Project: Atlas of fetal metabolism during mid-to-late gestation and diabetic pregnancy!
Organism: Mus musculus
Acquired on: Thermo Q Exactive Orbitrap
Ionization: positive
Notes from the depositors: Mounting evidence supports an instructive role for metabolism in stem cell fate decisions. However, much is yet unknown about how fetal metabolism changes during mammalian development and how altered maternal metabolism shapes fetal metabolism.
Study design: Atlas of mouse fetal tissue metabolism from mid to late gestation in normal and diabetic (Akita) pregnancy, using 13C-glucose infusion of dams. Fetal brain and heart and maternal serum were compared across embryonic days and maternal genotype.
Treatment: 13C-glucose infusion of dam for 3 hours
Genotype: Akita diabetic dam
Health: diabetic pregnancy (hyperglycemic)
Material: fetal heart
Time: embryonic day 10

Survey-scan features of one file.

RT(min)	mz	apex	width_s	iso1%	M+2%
7.35	232.092	5.7e4	19	-	-
7.35	442.053	5.5e4	16	-	-
7.35	131.082	4.8e4	25	-	-
7.35	156.051	4.4e4	90	-	-
7.35	291.119	3.9e4	31	-	-
7.35	705.225	2.9e4	12	-	-
7.41	715.130	2.4e5	16	-	-
7.41	129.066	2.2e5	25	-	-
7.41	132.089	2.1e5	12	-	-
7.41	170.058	1.9e5	22	-	-
7.41	90.046	1.7e5	22	-	-
7.41	218.080	1.6e5	19	-	-
7.41	150.086	1.5e5	9	-	-
7.41	84.045	1.2e5	22	-	-
7.41	91.053	7.7e4	19	-	-
7.41	775.075	7.5e4	16	-	-
7.41	90.044	7.2e4	19	-	-
7.41	90.034	6.9e4	28	-	-
7.41	232.082	5.4e4	19	-	-
7.41	876.109	4.8e4	16	-	-
7.41	345.097	3.1e4	22	-	-
7.46	501.067	2.4e5	22	-	-
7.46	126.007	2.2e5	16	-	-
7.46	147.098	1.6e5	22	-	-
7.46	126.037	1.4e5	19	-	-
7.46	518.094	8.7e4	19	-	-
7.46	225.124	7.0e4	22	-	-
7.46	126.003	6.0e4	25	-	-
7.46	751.095	5.8e4	19	-	-
7.46	131.956	5.8e4	16	-	-
7.46	132.199	5.2e4	19	-	-
7.46	217.130	5.1e4	28	-	-
7.46	503.063	3.8e4	16	-	-
7.46	340.085	3.2e4	12	-	-
7.46	82.053	3.2e4	44	-	-
7.51	376.052	3.2e5	22	8	16
7.51	735.102	1.8e5	22	21	29
7.51	626.082	1.8e5	19	-	-
7.51	127.022	1.7e5	22	-	-
7.51	360.057	1.0e5	25	-	-
7.51	860.117	8.7e4	19	-	-
7.51	130.066	8.4e4	16	-	-
7.51	212.084	8.0e4	22	-	-
7.51	130.034	7.7e4	19	-	-
7.51	393.079	6.0e4	16	-	-
7.51	189.124	5.1e4	28	-	-
7.51	146.166	4.9e4	88	-	-
7.51	132.102	4.8e4	28	-	-
7.51	985.132	4.5e4	16	-	-
7.51	318.112	4.1e4	25	-	-
7.51	110.008	4.1e4	22	-	-
7.51	110.040	4.0e4	13	-	-
7.51	725.198	4.0e4	28	-	-
7.51	628.078	3.3e4	19	-	-
7.56	147.101	3.1e5	25	-	-
7.56	147.085	2.3e5	25	-	-
7.56	101.072	2.2e5	25	-	-
7.56	610.087	2.2e5	25	21	24
7.56	167.049	1.8e5	25	-	-
7.56	147.054	1.6e5	22	-	-
7.56	127.020	8.2e4	22	-	-
7.56	351.081	7.4e4	19	-	-
7.56	237.038	6.1e4	22	-	-
7.56	143.119	4.9e4	19	-	-
7.56	757.083	4.5e4	25	-	-
7.56	126.033	3.1e4	22	-	-
7.56	168.070	2.0e4	32	-	-
7.61	272.080	3.0e5	28	15	15
7.61	485.072	2.6e5	25	11	19
7.61	147.066	2.1e5	19	-	-
7.61	92.017	1.5e5	19	-	-
7.61	559.160	1.4e5	25	31	-
7.61	522.122	1.2e5	19	-	-
7.61	125.984	1.1e5	25	-	-
7.61	272.091	8.5e4	22	-	-
7.61	136.062	7.8e4	22	-	-
7.61	156.103	5.5e4	50	-	-
7.61	469.077	5.4e4	16	-	-
7.61	286.152	5.1e4	22	-	-
7.61	163.062	4.8e4	12	-	-
7.61	367.151	4.7e4	25	-	-
7.61	772.150	4.5e4	13	-	-
7.61	278.100	4.4e4	19	-	-
7.61	204.087	4.2e4	31	-	-
7.61	111.027	4.0e4	16	-	-
7.61	311.124	3.9e4	28	-	-
7.61	161.093	3.6e4	19	-	-
7.61	230.045	3.4e4	22	-	-
7.61	75.032	3.2e4	16	-	-
7.67	358.165	3.1e5	31	-	-
7.67	147.052	2.8e5	22	-	-
7.67	147.069	2.8e5	25	-	-
7.67	190.119	2.3e5	25	-	-
7.67	147.068	1.9e5	28	-	-
7.67	171.077	1.2e5	25	-	-
7.67	321.115	1.1e5	35	-	-
7.67	789.133	9.9e4	22	34	-
7.67	156.129	9.7e4	59	-	-
7.67	147.063	9.4e4	22	-	-
7.67	208.119	7.6e4	28	-	-
7.67	130.090	7.4e4	22	-	-
7.67	73.790	6.9e4	19	-	-
7.67	302.147	6.6e4	19	-	-
7.67	598.101	5.8e4	16	-	-
7.67	594.092	5.4e4	16	-	-
7.67	723.115	4.4e4	13	-	-
7.67	152.094	4.3e4	22	-	-
7.67	506.127	4.2e4	16	-	-
7.67	132.102	4.1e4	164	-	-
7.67	272.172	3.7e4	28	-	-
7.67	494.141	3.4e4	12	-	-
7.67	154.045	3.4e4	60	-	-
7.67	173.093	3.4e4	19	-	-
7.67	195.089	3.2e4	73	-	-
7.67	507.054	2.9e4	25	-	-
7.67	353.087	2.2e4	12	-	-
7.67	397.107	2.1e4	12	-	-
7.67	378.117	2.1e4	22	-	-
7.67	544.104	2.0e4	12	-	-
7.72	157.074	1.7e5	53	-	-
7.72	258.076	1.4e5	22	-	-
7.72	123.056	1.1e5	22	-	-
7.72	147.105	7.2e4	19	-	-
7.72	116.035	6.6e4	25	-	-
7.72	914.147	5.8e4	19	-	-
7.72	426.048	5.6e4	25	-	-
7.72	508.106	5.4e4	19	-	-
7.72	542.070	3.5e4	16	-	-
7.72	147.108	3.1e4	19	-	-
7.72	147.112	3.1e4	19	-	-
7.72	219.041	2.7e4	22	-	-
7.77	473.121	1.7e5	19	-	-
7.77	169.059	1.6e5	25	-	-
7.77	268.103	1.3e5	25	22	-
7.77	167.034	7.7e4	19	-	-
7.77	231.135	6.2e4	22	-	-
7.77	382.039	5.5e4	16	-	-
7.77	87.056	5.2e4	25	-	-
7.77	134.058	3.3e4	22	-	-
7.77	190.051	2.5e4	16	-	-
7.77	225.054	2.4e4	19	-	-
7.77	244.166	2.1e4	25	-	-
7.83	360.151	2.9e5	25	-	-
7.83	155.043	2.0e5	19	-	-
7.83	361.184	1.6e5	22	21	-
7.83	220.082	9.8e4	57	-	-
7.83	323.146	5.8e4	22	-	-
7.83	550.162	5.3e4	13	-	-
7.83	344.149	4.7e4	19	-	-
7.83	383.218	3.1e4	238	-	-
7.83	133.020	2.9e4	19	-	-
7.83	489.194	2.7e4	13	-	-
7.83	265.115	2.6e4	16	-	-
7.83	217.108	2.5e4	28	-	-
7.83	116.108	1.9e4	19	-	-
7.83	638.242	1.8e4	16	-	-
7.88	295.114	1.6e5	25	-	-
7.88	413.090	1.1e5	16	-	-
7.88	156.071	9.9e4	25	-	-
7.88	156.084	8.8e4	16	-	-
7.88	420.129	7.3e4	16	-	-
7.88	397.095	7.1e4	16	-	-
7.88	86.061	6.3e4	28	-	-
7.88	434.145	6.0e4	16	-	-
7.88	231.065	5.9e4	13	-	-
7.88	352.102	5.5e4	19	-	-
7.88	204.135	5.0e4	19	-	-
7.88	156.064	3.8e4	78	-	-
7.88	183.150	2.9e4	19	-	-
7.88	212.180	2.4e4	22	-	-
7.88	301.135	2.1e4	16	-	-
7.93	190.071	3.3e5	15	-	-
7.93	219.098	2.9e5	16	13	-
7.93	265.024	2.7e5	19	-	-
7.93	315.159	1.8e5	22	15	-
7.93	270.065	1.7e5	28	15	-
7.93	330.074	1.1e5	15	-	-
7.93	156.025	1.1e5	16	-	-
7.93	233.077	8.2e4	19	-	-
7.93	151.070	7.5e4	9	-	-
7.93	168.033	7.0e4	25	-	-
7.93	266.124	6.7e4	22	-	-
7.93	301.143	6.3e4	19	-	-
7.93	326.109	6.2e4	19	-	-
7.93	87.045	6.1e4	19	-	-
7.93	282.051	4.8e4	13	-	-
7.93	245.114	4.4e4	19	-	-
7.93	317.096	4.1e4	16	-	-
7.93	156.091	3.9e4	31	-	-
7.93	287.006	2.5e4	15	-	-
7.93	90.092	1.6e4	16	-	-
7.98	310.057	2.1e5	18	-	-
7.98	291.085	1.7e5	22	19	29
7.98	318.130	1.1e5	28	23	-
7.98	393.118	1.1e5	15	-	-
7.98	346.021	8.3e4	18	-	-
7.98	156.057	7.4e4	31	-	-
7.98	575.144	7.2e4	18	32	-
7.98	273.076	6.5e4	15	-	-
7.98	363.108	6.2e4	12	-	-
